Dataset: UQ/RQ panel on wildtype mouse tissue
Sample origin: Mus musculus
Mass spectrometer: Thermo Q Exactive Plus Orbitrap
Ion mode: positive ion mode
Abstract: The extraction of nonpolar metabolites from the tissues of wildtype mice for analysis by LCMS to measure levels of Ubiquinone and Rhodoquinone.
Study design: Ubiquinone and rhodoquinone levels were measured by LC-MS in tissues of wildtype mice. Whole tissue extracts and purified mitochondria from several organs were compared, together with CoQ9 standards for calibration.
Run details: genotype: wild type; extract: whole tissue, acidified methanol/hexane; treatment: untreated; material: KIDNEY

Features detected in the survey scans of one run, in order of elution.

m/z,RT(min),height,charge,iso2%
838.551,2.49,3.7e4,-,-
731.605,2.50,1.9e4,-,-
817.583,2.51,2.2e4,-,-
815.562,2.51,2.4e4,-,-
731.592,2.52,1.8e4,-,-
926.519,2.52,1.8e4,-,-
686.201,2.52,2.0e4,-,-
852.508,2.53,2.4e4,-,-
747.576,2.53,2.5e4,-,-
876.542,2.54,2.2e4,-,-
704.571,2.55,2.1e4,-,-
840.549,2.55,2.3e4,-,-
704.570,2.56,1.9e4,1,-
820.590,2.56,1.7e4,-,-
834.534,2.56,1.7e4,-,-
731.598,2.57,1.9e4,-,-
815.543,2.57,2.5e4,-,-
765.544,2.58,1.8e4,-,-
838.551,2.58,3.8e4,1,-
801.701,2.58,1.7e4,-,-
862.638,2.59,2.6e4,-,-
931.532,2.59,1.8e4,-,-
840.546,2.59,2.1e4,-,-
838.527,2.60,3.6e4,1,-
731.603,2.60,1.7e4,-,-
880.604,2.60,1.7e4,-,-
834.593,2.61,2.4e4,-,-
704.564,2.61,2.3e4,-,-
731.595,2.61,1.8e4,-,-
731.603,2.62,1.9e4,-,-
810.589,2.62,4.9e4,-,-
815.547,2.62,3.1e4,-,-
801.698,2.62,1.9e4,-,-
831.575,2.63,2.6e4,-,-
762.612,2.64,3.4e4,-,-
860.525,2.66,1.7e4,-,-
838.553,2.67,3.9e4,-,-
815.567,2.69,2.2e4,-,-
731.599,2.69,2.0e4,-,-
885.547,2.71,1.9e4,-,-
765.547,2.71,1.8e4,-,-
800.631,2.71,1.8e4,-,-
858.518,2.74,2.2e4,-,-
933.542,2.74,2.1e4,-,-
828.542,2.74,2.0e4,-,-
876.548,2.76,2.5e4,-,-
876.552,2.77,2.3e4,-,-
834.536,2.77,2.2e4,-,-
838.529,2.77,3.6e4,-,-
785.604,2.79,3.2e4,-,-
840.556,2.79,2.0e4,-,-
704.568,2.79,2.1e4,-,-
832.591,2.80,2.8e4,-,-
815.569,2.81,2.7e4,-,-
852.510,2.81,2.0e4,-,-
820.610,2.81,2.0e4,-,-
731.596,2.81,2.0e4,-,-
817.580,2.82,1.8e4,-,-
680.466,2.83,1.9e4,-,-
840.542,2.83,1.9e4,-,-
742.540,2.84,2.1e4,-,-
698.558,2.84,3.1e4,-,-
796.587,2.84,2.9e4,-,-
858.516,2.84,2.2e4,-,-
785.610,2.85,2.4e4,-,-
731.590,2.85,1.7e4,-,-
815.547,2.86,3.0e4,-,-
838.527,2.87,3.2e4,-,-
820.614,2.87,2.1e4,-,-
840.555,2.89,2.0e4,-,-
840.544,2.89,2.2e4,-,-
828.545,2.89,2.1e4,-,-
800.626,2.89,1.8e4,-,-
852.508,2.91,1.7e4,-,-
810.586,2.92,4.5e4,-,-
731.601,2.93,1.7e4,-,-
772.573,2.93,2.1e4,-,-
820.612,2.94,2.1e4,-,-
765.550,2.95,1.9e4,-,-
800.623,2.96,1.9e4,-,-
815.546,2.96,2.8e4,-,-
840.555,2.96,2.2e4,-,-
834.537,2.96,2.0e4,-,-
817.579,2.97,1.8e4,-,-
815.569,2.98,2.8e4,-,-
831.573,2.99,2.3e4,-,-
832.244,3.00,2.0e4,-,-
704.570,3.06,2.5e4,-,-
785.606,3.07,3.1e4,-,-
815.571,3.09,2.6e4,-,-
840.547,3.19,2.0e4,-,-
838.529,3.21,4.0e4,-,-
716.558,3.21,2.4e4,-,-
772.568,3.25,1.8e4,-,-
815.552,3.32,2.9e4,-,-
765.557,3.36,2.2e4,-,-
815.573,3.39,2.9e4,-,-
838.554,3.42,3.0e4,-,-
832.243,3.45,2.1e4,-,-
736.489,3.50,3.6e4,-,-
838.529,3.51,3.4e4,-,-
810.598,3.52,3.6e4,-,-
810.528,3.56,4.4e4,-,-
748.529,3.56,1.8e4,-,-
858.511,3.57,1.9e4,-,-
800.627,3.58,1.7e4,-,-
838.554,3.61,3.3e4,1,-
815.549,3.62,3.2e4,-,-
762.598,3.65,2.3e4,-,-
786.488,3.69,2.3e4,-,-
762.612,3.74,1.9e4,-,-
815.548,3.75,3.4e4,-,-
838.529,3.75,3.2e4,-,-
700.575,3.76,4.2e4,-,-
682.566,3.81,2.0e4,1,-
800.613,3.81,1.9e4,-,-
841.559,3.84,2.0e4,-,-
876.548,3.85,3.5e4,-,-
658.505,3.90,1.7e4,-,-
772.579,3.91,4.5e4,-,-
605.548,3.91,3.1e4,-,-
689.566,3.92,4.6e4,-,-
859.528,3.92,2.5e4,-,-
665.466,3.92,2.3e4,-,-
811.659,3.94,4.8e4,-,-
625.518,3.94,4.5e4,-,-
611.539,3.94,2.8e4,-,-
902.573,3.94,2.5e4,1,-
631.559,3.94,2.0e4,-,-
854.578,3.95,2.4e4,-,-
858.503,3.95,2.0e4,-,-
623.504,3.96,3.5e4,-,-
726.551,3.96,3.2e4,1,-
890.589,3.96,2.9e4,-,-
929.588,3.96,2.0e4,1,-
720.567,3.97,3.2e4,-,-
801.676,3.97,3.0e4,-,-
856.583,3.97,2.3e4,-,-
813.676,3.97,2.0e4,-,-
839.542,3.97,1.9e4,-,-
838.551,3.98,5.4e4,-,-
734.575,3.98,3.4e4,-,-
811.535,3.98,2.9e4,-,-
885.549,3.98,2.7e4,1,-
619.448,3.98,1.7e4,-,-
835.615,3.99,6.5e4,-,-
756.568,3.99,6.2e4,-,-
747.580,3.99,3.5e4,-,-
822.614,3.99,2.7e4,-,-
884.539,3.99,2.5e4,-,-
804.565,4.00,6.5e4,1,-
775.546,4.00,5.2e4,-,-
817.578,4.00,5.1e4,-,-
656.625,4.00,4.6e4,1,-
689.547,4.00,3.8e4,-,-
725.531,4.00,3.7e4,-,-
712.487,4.00,2.9e4,1,-
842.561,4.00,2.3e4,-,-
826.618,4.00,2.0e4,-,-
800.625,4.01,4.5e4,-,-
862.643,4.01,3.9e4,-,-
886.758,4.01,3.6e4,1,-
683.646,4.01,2.7e4,-,-
624.505,4.01,2.3e4,-,-
863.624,4.01,2.3e4,-,-
900.557,4.01,2.2e4,-,-
606.456,4.01,2.1e4,-,-
665.002,4.01,1.7e4,-,-
902.758,4.02,6.7e4,-,-
749.530,4.02,4.1e4,-,-
930.780,4.02,2.8e4,-,-
757.563,4.02,2.6e4,-,-
872.724,4.02,2.4e4,-,-
715.524,4.02,1.9e4,-,-
954.792,4.03,6.3e4,1,-
900.746,4.03,5.1e4,1,-
872.714,4.03,2.5e4,-,-
684.554,4.03,2.3e4,-,-
721.484,4.04,3.5e4,-,-
748.524,4.05,6.5e4,-,-
671.500,4.05,2.7e4,-,-
799.542,4.05,2.5e4,-,-
938.441,4.05,2.5e4,-,-
617.460,4.05,2.2e4,-,-
863.640,4.06,1.9e4,-,-
747.510,4.07,6.1e4,-,-
817.449,4.07,3.7e4,-,-
879.495,4.07,2.8e4,-,-
670.514,4.07,2.3e4,-,-
631.471,4.07,2.3e4,-,-
758.221,4.07,1.9e4,-,-
864.645,4.07,1.7e4,-,-
751.553,4.08,5.7e4,-,-
647.511,4.08,4.5e4,-,-
742.542,4.08,4.4e4,-,-
833.444,4.08,3.8e4,-,-
601.464,4.08,3.4e4,-,-
903.771,4.08,2.7e4,-,-
604.377,4.08,2.2e4,-,-
842.531,4.08,2.0e4,-,-
